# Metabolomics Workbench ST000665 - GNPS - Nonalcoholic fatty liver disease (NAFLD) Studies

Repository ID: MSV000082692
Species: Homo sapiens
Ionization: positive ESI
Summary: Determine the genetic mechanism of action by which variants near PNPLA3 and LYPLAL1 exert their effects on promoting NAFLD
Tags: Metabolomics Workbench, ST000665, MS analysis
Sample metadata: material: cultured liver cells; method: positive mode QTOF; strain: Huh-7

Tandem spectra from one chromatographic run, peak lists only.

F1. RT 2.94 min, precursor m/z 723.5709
#m/z|RA
379.2819|999
367.2821|115

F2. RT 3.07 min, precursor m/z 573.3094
#m/z|RA
573.3098|301
379.2817|177
217.0177|999
195.0359|90

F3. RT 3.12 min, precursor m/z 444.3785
#m/z|RA
444.3807|999
324.2302|47
310.2150|46
100.1126|174
59.0624|732

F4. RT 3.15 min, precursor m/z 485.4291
#m/z|RA
485.4355|999
450.3319|29
443.3398|28
425.2971|65
425.2043|37
402.2607|75
384.2681|38
384.2518|83
383.2431|70
379.2613|105
365.2937|71
365.2510|34
363.3062|108
342.2381|54
341.2358|66
324.3245|65
324.2306|635
323.2249|167
321.2140|94
305.2270|70
291.1883|54
244.1988|63
195.0368|58
100.1124|668
83.0870|48

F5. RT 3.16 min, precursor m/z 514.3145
#m/z|RA
514.3167|999
497.3964|25
497.3460|25
497.3224|15
479.4034|20
479.3369|15
455.2751|24
455.2544|22
454.3039|14
429.2755|28
419.3539|29
415.2151|143
403.0435|27
395.2530|13
374.2486|51
373.2636|13
321.2109|7
281.1421|15
251.1953|14
197.0821|6
135.1065|8
135.0822|9
135.0607|16
119.0856|93
100.1139|130
83.0884|12
59.0626|10
55.0681|7

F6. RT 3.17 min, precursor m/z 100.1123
#m/z|RA
100.1144|525
83.0870|705
55.0568|999

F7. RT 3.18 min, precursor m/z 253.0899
#m/z|RA
253.0902|100
195.0363|999
134.9785|60
116.9679|682
59.0625|403

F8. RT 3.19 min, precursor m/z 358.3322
#m/z|RA
358.3317|999
341.0937|248
340.3209|13
340.2887|11
323.3000|10
300.2908|198
296.3300|83
282.2784|140
270.2779|34
266.2557|11
265.2524|11
264.2729|22
252.2720|26
248.2472|25
229.0418|15
102.0909|16
69.0718|13
60.0464|48

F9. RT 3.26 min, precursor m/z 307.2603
#m/z|RA
307.2565|999
289.2488|27
220.1863|47
115.0686|85
114.0634|156
113.0613|184
69.0339|26

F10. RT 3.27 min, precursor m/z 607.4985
#m/z|RA
607.4954|721
413.2671|152
341.2363|150
323.2278|999
217.0183|67

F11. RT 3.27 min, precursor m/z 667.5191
#m/z|RA
667.5162|999
607.4969|641
383.2485|64
341.2378|175
323.2254|640
309.2114|190

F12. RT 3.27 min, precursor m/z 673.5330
#m/z|RA
673.5352|552
638.1594|43
532.3958|56
389.2582|53
367.2826|144
329.2416|999

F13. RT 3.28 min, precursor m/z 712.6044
#m/z|RA
368.2849|991
367.2821|999

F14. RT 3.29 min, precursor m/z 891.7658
#m/z|RA
891.7739|754
888.7475|56
873.6266|111
873.5704|255
873.5411|83
855.5685|128
837.5630|73
833.5602|127
832.4724|54
815.5562|72
761.4869|69
731.4634|51
688.5609|66
625.4918|188
607.4985|999
367.2884|60
340.1926|46
323.2254|482
184.0727|288

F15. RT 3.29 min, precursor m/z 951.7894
#m/z|RA
951.7784|101
891.7844|72
667.5166|999
607.4988|160
323.2250|65

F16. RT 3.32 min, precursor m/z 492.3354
#m/z|RA
475.3342|134
475.3005|999
474.3501|67
433.2653|289
429.2955|64
419.2361|674
411.0862|104
387.0174|81
363.1706|816
315.2834|73
307.1097|541
251.0474|275
251.0309|49
195.0349|57
184.0748|56
181.0409|97
163.0177|201
124.9988|46
100.1279|51
100.1138|214
86.0969|117

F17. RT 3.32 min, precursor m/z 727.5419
#m/z|RA
667.5170|999
607.4943|330
443.2655|169
441.9884|51
383.2448|99
341.2362|96
327.2220|41
323.2255|324
309.2097|145

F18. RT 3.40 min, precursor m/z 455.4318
#m/z|RA
455.4322|999
414.2809|18
397.3779|77
397.3253|26
395.2852|15
353.2722|18
335.2660|40
321.2118|45
195.0381|16
59.0625|375

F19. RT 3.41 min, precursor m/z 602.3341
#m/z|RA
543.2713|70
408.2945|192
217.0169|41
195.0356|999
116.9677|89

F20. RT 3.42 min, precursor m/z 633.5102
#m/z|RA
598.3206|227
575.3790|349
574.2890|76
573.2934|279
573.2485|127
573.1700|76
572.2176|76
534.3561|147
478.3014|69
439.3264|494
439.3080|128
439.2668|89
439.1958|155
376.1000|41
374.0937|102
373.1048|61
367.2517|81
357.0779|80
355.2560|264
351.2460|372
350.2414|144
349.2431|999
342.1490|59
323.1235|57
322.2197|76
301.0711|220
237.0815|420
218.0232|109
217.0181|66
195.0351|462
185.0856|115
184.0734|521
116.9780|103

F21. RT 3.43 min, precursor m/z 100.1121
#m/z|RA
100.1146|535
83.0878|756
55.0572|999

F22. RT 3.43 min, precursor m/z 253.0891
#m/z|RA
253.0883|97
195.0361|999
134.9780|59
116.9682|761
114.9517|41
59.0628|406

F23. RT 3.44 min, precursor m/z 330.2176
#m/z|RA
330.2144|178
313.1437|558
312.3248|53
295.2298|216
277.2154|206
259.2028|91
239.0712|82
205.0869|219
193.1202|41
185.1161|117
175.1113|92
171.1063|61
167.1058|129
165.1307|47
151.1131|65
149.0232|999
135.1168|46
131.0843|53
121.1045|128
93.0673|57
91.0558|680
81.0708|42
79.0584|77
69.0742|57

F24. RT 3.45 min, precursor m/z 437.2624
#m/z|RA
437.2629|625
419.3437|52
402.3406|51
392.2865|50
384.3201|82
377.2033|49
355.2611|999
256.9612|94
243.0760|79
195.0330|53
184.0726|65
150.0289|41
59.0629|389

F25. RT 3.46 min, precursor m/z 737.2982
#m/z|RA
737.3008|999
445.0382|57
445.0162|169
427.0129|895
324.9059|62
232.9843|42

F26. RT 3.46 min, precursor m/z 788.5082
#m/z|RA
770.5167|999
752.5344|45
752.4822|166
730.5244|47
647.4899|219
629.4758|281
611.4706|276
608.3513|42
489.3637|108
449.3209|90
434.2713|87
313.2787|74
311.2593|56
184.0738|562

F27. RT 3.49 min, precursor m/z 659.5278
#m/z|RA
650.9684|227
599.2653|41
574.4109|40
367.2541|175
355.2593|61
349.2414|999
177.1098|54
133.0858|79

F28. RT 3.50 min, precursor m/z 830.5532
#m/z|RA
830.5518|999
827.8839|7
812.5359|102
794.5235|8
794.4930|5
689.5029|17
671.4911|7
653.4724|10
339.2914|7
184.0729|105

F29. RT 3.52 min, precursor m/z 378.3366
#m/z|RA
378.3372|999
361.3405|10
361.3133|117
343.3116|38
336.2500|23
317.9727|13
279.0948|213
269.2869|9
257.9680|10
256.9671|13
201.0486|20
195.0396|17
135.1136|10
100.1132|36
95.0858|9

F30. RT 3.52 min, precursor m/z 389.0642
#m/z|RA
389.0666|64
371.0542|185
195.0360|999
149.0237|61
116.9681|308

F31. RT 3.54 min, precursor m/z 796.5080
#m/z|RA
796.5114|999
793.9536|20
778.5485|19
778.5031|245
760.5039|42
737.4577|17
737.4268|24
678.4526|14
655.5051|18
655.4883|44
655.4642|16
637.4829|177
619.4848|18
613.4402|27
437.3390|11
408.2814|11
389.2688|11
359.3124|10
339.2955|12
339.2827|11
337.2719|10
184.0746|43

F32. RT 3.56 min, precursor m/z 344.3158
#m/z|RA
344.3153|999
327.2011|41
327.0789|391
302.2713|17
298.3131|40
284.2921|39
272.2973|28
251.0461|17
233.0351|28
228.0930|20
215.0270|34
153.0706|18
152.0613|27
134.0830|23
88.0770|18
73.0296|18

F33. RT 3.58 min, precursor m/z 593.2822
#m/z|RA
593.2868|999
584.9295|176
535.3505|27
533.2208|86
508.2428|27
458.7801|42
411.2548|32
399.2543|407
399.2083|24
309.1938|28
250.9930|28
232.9831|44
221.1397|62
217.0169|26
195.0355|130
177.1116|63
133.0839|23
89.0602|58

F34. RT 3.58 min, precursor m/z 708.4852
#m/z|RA
690.4013|237
665.3909|581
665.3600|233
609.4088|371
567.4097|787
350.2437|112
324.2334|54
195.0326|84
184.0947|122
184.0739|999

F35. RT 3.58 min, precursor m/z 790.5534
#m/z|RA
790.5529|999
772.5464|183
754.4911|32
730.5433|15
649.5016|23
631.4891|38
613.4807|23
605.5312|9
517.3497|9
431.3160|11
402.1914|8
184.0730|146

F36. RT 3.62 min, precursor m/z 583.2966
#m/z|RA
583.2969|115
565.0780|66
389.0650|165
371.0536|345
195.0359|999
116.9681|85

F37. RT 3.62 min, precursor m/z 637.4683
#m/z|RA
637.4686|999
635.4062|68
628.9576|133
619.3889|73
579.4398|39
577.2641|39
535.3338|50
533.2899|30
517.2859|81
517.2543|66
443.3390|34
385.3195|25
355.2606|63
347.1994|24
341.3389|30
217.0141|46
195.0354|590
184.0797|81
133.0851|38
116.9680|79

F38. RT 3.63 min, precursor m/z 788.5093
#m/z|RA
770.5126|999
752.4938|247
727.4597|49
647.4881|430
629.4794|352
611.4664|387
594.4178|42
590.3382|65
477.3557|51
451.3459|58
449.3273|61
427.0091|72
313.2723|125
311.2587|85
184.0739|698

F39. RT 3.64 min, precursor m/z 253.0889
#m/z|RA
253.0899|79
195.0365|999
134.9773|60
116.9681|750
59.0625|372

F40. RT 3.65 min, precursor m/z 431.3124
#m/z|RA
431.3128|999
390.2313|72
237.0819|827
195.0354|688
134.9772|48
116.9678|173
